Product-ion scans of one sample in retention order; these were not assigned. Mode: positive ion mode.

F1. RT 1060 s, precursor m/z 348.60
105.0693 94, 107.0849 97, 109.0610 89, 135.0809 100, 157.0973 90, 159.0778 93, 177.0886 87, 199.1100 92, 229.1210 98, 255.1360 98

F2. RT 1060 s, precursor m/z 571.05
73.0257 55, 73.0281 100, 73.0305 56, 205.1053 48, 514.1643 34, 515.2153 34, 531.1843 35, 545.2377 36, 559.2157 45, 569.2231 34

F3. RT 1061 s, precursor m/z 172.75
80.9725 13, 98.9837 100, 154.1201 13

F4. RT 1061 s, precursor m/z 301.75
119.0838 43, 131.0824 52, 135.0793 45, 143.0819 50, 145.0974 42, 145.1008 53, 157.0973 43, 187.1094 43, 294.2407 100, 294.2455 81

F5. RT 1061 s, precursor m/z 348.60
109.0610 71, 123.0785 86, 145.0974 65, 157.1008 70, 159.0778 100, 171.1129 65, 173.0947 77, 173.1002 70, 187.1094 99, 199.1080 72

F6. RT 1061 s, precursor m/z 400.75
109.0639 70, 123.0785 80, 135.0793 100, 161.0938 73, 173.0947 91, 199.1100 89, 375.1775 92, 387.1742 80, 389.1574 69, 391.1373 79

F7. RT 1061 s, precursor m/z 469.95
439.1706 90, 443.1661 74, 445.1840 71, 445.1899 89, 447.1887 100, 447.1976 95, 449.1532 71, 449.1800 72, 463.1584 72, 467.2310 87

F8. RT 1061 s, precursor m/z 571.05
73.0281 100, 205.1094 47, 517.2153 53, 519.2127 42, 525.2828 43, 525.3085 46, 525.3149 43, 527.1732 51, 531.1875 45, 545.2345 43

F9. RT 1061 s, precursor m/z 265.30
105.0680 81, 119.0839 92, 129.0683 77, 131.0857 85, 143.0820 78, 145.0992 74, 155.0821 70, 157.0991 100, 171.1149 74, 187.1134 76

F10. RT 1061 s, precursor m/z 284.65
105.0680 45, 119.0839 51, 132.0616 100, 132.0648 91, 157.1009 49, 159.1151 45, 160.0568 78, 160.0603 86, 171.1149 44, 173.0929 46

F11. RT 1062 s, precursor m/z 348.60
105.0708 72, 119.0854 89, 121.0993 82, 135.0778 68, 145.0992 100, 159.0797 78, 161.0940 76, 173.0948 78, 183.1137 73, 215.1046 75

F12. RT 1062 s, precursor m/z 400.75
135.0778 93, 163.0743 81, 173.0966 100, 189.0889 85, 229.1212 91, 309.1462 96, 375.1697 99, 377.1519 78, 385.1634 84, 387.1801 77

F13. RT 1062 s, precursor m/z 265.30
105.0680 97, 119.0823 88, 129.0667 68, 131.0825 88, 135.0778 73, 143.0837 100, 155.0838 64, 157.1009 93, 159.1133 69, 169.1008 64

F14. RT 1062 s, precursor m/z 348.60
109.0611 100, 135.0778 73, 135.0827 89, 145.0992 81, 147.0794 85, 157.1009 72, 159.0797 74, 173.0966 71, 189.0889 80, 329.1707 77

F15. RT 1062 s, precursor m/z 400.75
119.0823 96, 123.0802 74, 159.0761 71, 161.0940 95, 163.0725 70, 199.1082 75, 211.0715 91, 211.0776 100, 241.1215 71, 381.1677 78

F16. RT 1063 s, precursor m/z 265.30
105.0694 100, 119.0839 98, 133.0977 69, 143.0837 92, 145.0992 95, 155.0838 73, 157.0974 85, 159.0779 78, 173.0948 79, 199.1101 85

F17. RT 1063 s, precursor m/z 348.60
105.0694 82, 121.0637 84, 131.0841 100, 135.0794 83, 145.0992 96, 147.0811 94, 157.0974 81, 157.1009 89, 161.0939 91, 185.0948 97

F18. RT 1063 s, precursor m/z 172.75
55.0533 5, 67.0538 15, 77.0372 5, 91.0537 8, 95.0841 26, 98.9824 6, 105.0679 4, 119.0839 4, 154.1220 100, 155.1240 7

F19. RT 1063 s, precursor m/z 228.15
91.0524 80, 91.0551 76, 105.0694 100, 119.0839 95, 119.0869 65, 129.0682 65, 131.0841 67, 142.0762 62, 143.0854 66, 145.0992 64

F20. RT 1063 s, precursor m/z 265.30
105.0679 75, 105.0708 72, 119.0854 80, 129.0682 82, 133.0977 74, 141.0673 67, 143.0837 100, 145.0975 68, 155.0838 68, 173.0948 73

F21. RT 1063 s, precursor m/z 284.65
105.0665 54, 105.0694 43, 119.0823 59, 119.0854 45, 132.0632 100, 132.0696 51, 157.0991 52, 160.0568 80, 160.0621 67, 161.0939 47

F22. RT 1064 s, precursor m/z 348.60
119.0854 90, 131.0841 95, 145.0975 94, 157.0974 93, 161.0957 90, 173.0948 96, 187.1095 91, 199.1101 100, 211.1123 95, 213.1263 95

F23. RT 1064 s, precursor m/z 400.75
119.0823 84, 147.0794 100, 161.0939 80, 175.1102 84, 187.1115 78, 189.0850 72, 201.1239 72, 211.0755 74, 373.1574 71, 373.1655 81

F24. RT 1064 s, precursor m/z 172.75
55.0533 7, 67.0538 18, 77.0359 5, 91.0537 9, 93.0675 5, 95.0855 30, 105.0679 6, 115.0526 5, 154.1219 100, 155.1240 7

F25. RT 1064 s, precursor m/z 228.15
91.0524 93, 91.0551 85, 105.0694 100, 115.0541 58, 117.0686 57, 119.0838 89, 128.0606 58, 129.0682 73, 131.0841 66, 142.0745 62

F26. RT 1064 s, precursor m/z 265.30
105.0694 100, 119.0823 73, 119.0854 68, 123.0770 60, 131.0825 75, 143.0803 67, 143.0837 97, 157.1009 79, 169.1007 60, 173.0929 64

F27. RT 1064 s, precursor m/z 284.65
105.0665 55, 119.0823 51, 132.0632 100, 133.0993 48, 135.0778 55, 159.1150 50, 160.0603 87, 173.0892 46, 173.0947 57, 187.1095 50

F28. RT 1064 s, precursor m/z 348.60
107.0835 100, 119.0838 97, 121.0622 85, 145.0992 90, 157.0991 94, 159.1133 78, 169.1007 79, 171.1149 83, 211.1081 89, 329.1680 81

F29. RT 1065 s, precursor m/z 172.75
55.0533 9, 67.0526 19, 77.0372 7, 91.0524 13, 95.0841 27, 105.0694 9, 115.0511 8, 119.0838 7, 128.0606 7, 154.1219 100

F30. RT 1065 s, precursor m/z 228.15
91.0524 75, 93.0688 64, 105.0665 92, 107.0835 55, 119.0823 100, 121.0637 57, 129.0682 72, 131.0841 67, 143.0820 60, 145.0992 68

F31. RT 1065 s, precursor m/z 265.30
105.0679 92, 119.0838 100, 131.0808 65, 131.0841 74, 143.0837 98, 145.0992 77, 157.0991 88, 159.1150 69, 173.0947 68, 183.1137 66

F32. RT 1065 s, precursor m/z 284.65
105.0665 47, 119.0838 47, 131.0841 48, 132.0615 85, 132.0648 100, 157.0991 59, 160.0585 95, 161.0957 47, 173.0966 45, 175.1064 45

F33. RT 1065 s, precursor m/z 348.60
135.0794 69, 143.0837 83, 145.0992 100, 157.1009 73, 161.0939 83, 173.0966 87, 185.0947 69, 189.0927 80, 199.1101 68, 211.1081 67

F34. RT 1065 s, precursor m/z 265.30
105.0680 79, 119.0824 73, 119.0854 73, 131.0825 85, 143.0838 100, 145.0993 70, 157.0974 79, 157.1010 74, 171.1150 74, 173.0948 68

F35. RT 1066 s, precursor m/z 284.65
105.0680 54, 119.0824 46, 119.0854 42, 132.0648 100, 135.0762 41, 145.0976 57, 145.1026 42, 160.0569 62, 160.0622 58, 187.1116 43

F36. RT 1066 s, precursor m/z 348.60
119.0824 95, 119.0854 86, 135.0762 100, 135.0811 90, 145.1010 81, 161.0922 86, 213.1284 83, 225.1268 81, 227.1408 89, 331.1529 93

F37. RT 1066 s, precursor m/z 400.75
109.0626 94, 123.0802 75, 135.0778 100, 149.0971 71, 159.0815 74, 215.1067 72, 373.1602 78, 385.1607 99, 389.1634 84, 389.1717 75

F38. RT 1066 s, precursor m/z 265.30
105.0680 84, 105.0709 68, 119.0854 100, 129.0683 71, 131.0825 87, 131.0858 79, 143.0838 88, 143.0871 81, 145.0993 77, 157.0974 100

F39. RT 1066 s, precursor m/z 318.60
105.0694 100, 109.0611 65, 119.0854 60, 145.0976 76, 157.0974 65, 161.0940 58, 173.0948 95, 213.1264 67, 223.1133 62, 257.1180 61

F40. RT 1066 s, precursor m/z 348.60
107.0836 69, 119.0839 95, 121.0638 66, 123.0787 76, 135.0795 100, 145.0993 84, 147.0778 68, 149.0920 72, 157.0974 84, 173.0930 91

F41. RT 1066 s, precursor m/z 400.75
109.0626 75, 109.0655 69, 123.0787 100, 135.0762 85, 147.0778 73, 159.0797 72, 187.1077 73, 377.1520 72, 387.1388 86, 389.1911 67

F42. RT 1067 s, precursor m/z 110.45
55.9339 90, 56.9411 17, 57.9338 27, 58.0642 100, 59.0720 28, 65.0378 9, 72.9358 32, 77.0372 13, 81.9368 73, 91.0538 16

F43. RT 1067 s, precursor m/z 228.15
91.0524 83, 93.0675 62, 105.0679 100, 119.0823 87, 128.0622 60, 129.0667 62, 131.0841 60, 142.0762 52, 143.0820 65, 145.1009 63

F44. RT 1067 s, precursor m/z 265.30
105.0694 100, 119.0839 71, 129.0683 66, 131.0841 66, 143.0804 55, 143.0837 86, 145.1009 57, 157.0974 72, 157.1027 63, 169.0989 63

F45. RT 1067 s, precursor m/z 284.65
105.0694 52, 119.0839 54, 132.0632 100, 133.0994 52, 143.0820 43, 157.1027 42, 159.1151 43, 160.0586 85, 171.1149 44, 173.0966 45

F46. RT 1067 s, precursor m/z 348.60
107.0850 76, 119.0839 88, 135.0762 92, 157.0991 100, 159.0797 82, 173.0929 84, 173.0966 76, 183.1118 77, 187.1096 75, 213.1242 80

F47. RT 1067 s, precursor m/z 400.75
109.0611 82, 121.0993 73, 123.0786 81, 135.0778 78, 173.0948 100, 183.1137 70, 189.0908 71, 201.0861 74, 241.1193 76, 253.1264 86

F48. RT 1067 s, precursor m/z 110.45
55.9339 95, 56.9411 17, 57.9338 25, 58.0642 100, 59.0731 35, 72.9358 41, 77.0372 19, 81.9368 96, 91.0524 14, 91.0551 13

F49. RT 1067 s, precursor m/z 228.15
91.0538 95, 93.0689 60, 105.0679 100, 119.0839 78, 129.0667 62, 131.0841 59, 133.0994 62, 143.0837 61, 145.0992 76, 157.0991 56

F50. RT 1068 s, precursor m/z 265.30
105.0665 98, 105.0694 96, 119.0839 100, 131.0825 89, 143.0820 70, 143.0854 76, 145.0992 96, 157.1009 88, 159.1151 77, 173.0911 70

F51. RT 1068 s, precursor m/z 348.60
107.0850 75, 119.0823 71, 123.0786 70, 131.0825 71, 135.0778 82, 157.0991 94, 161.0957 78, 173.0929 100, 187.1115 75, 199.1101 79

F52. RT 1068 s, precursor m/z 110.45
55.9339 87, 56.9422 15, 57.9338 23, 58.0642 100, 59.0720 31, 62.9278 9, 72.9370 37, 77.0372 18, 81.9368 76, 91.0537 10

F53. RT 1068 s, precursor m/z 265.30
105.0679 96, 119.0838 99, 131.0857 75, 143.0820 81, 143.0853 88, 145.0992 96, 155.0838 77, 157.0991 100, 159.1168 74, 199.1081 85

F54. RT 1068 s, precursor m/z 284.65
105.0694 48, 119.0838 82, 132.0648 100, 133.0961 48, 135.0794 46, 159.1150 48, 160.0585 93, 160.0621 67, 161.0957 48, 173.0929 48

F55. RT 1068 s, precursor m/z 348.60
107.0835 90, 119.0823 96, 123.0786 85, 135.0778 100, 157.1008 89, 159.1150 73, 173.0947 81, 173.0984 86, 223.1090 75, 237.1248 77

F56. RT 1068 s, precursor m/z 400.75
109.0625 74, 119.0854 100, 121.0621 71, 123.0817 69, 173.0947 84, 189.0869 74, 203.1058 77, 215.1086 69, 389.1576 79, 389.1631 70

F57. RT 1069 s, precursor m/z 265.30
105.0650 74, 105.0679 100, 107.0835 80, 119.0838 91, 131.0824 85, 131.0857 73, 143.0837 75, 157.0991 84, 159.1133 71, 173.0929 84

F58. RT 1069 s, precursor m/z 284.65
105.0694 49, 119.0838 54, 131.0841 44, 132.0632 100, 143.0820 48, 145.0992 44, 159.0778 42, 160.0585 73, 160.0656 44, 173.0947 42

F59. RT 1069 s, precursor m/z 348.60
119.0838 75, 123.0801 79, 135.0778 87, 145.0975 74, 157.0991 100, 157.1026 74, 185.0966 86, 187.1095 85, 189.0889 77, 211.1102 75

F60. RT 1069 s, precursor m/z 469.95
190.0960 100, 435.1787 70, 441.1884 100, 443.1989 74, 445.1428 72, 445.1931 75, 449.1862 77, 451.1909 69, 461.2029 75, 465.1882 69

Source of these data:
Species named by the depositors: Water
Preparation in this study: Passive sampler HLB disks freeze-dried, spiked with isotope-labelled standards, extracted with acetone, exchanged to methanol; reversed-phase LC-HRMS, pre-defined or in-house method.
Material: drinking water passive sampler extract
Method: in-house method, reversed-phase LC-HRMS
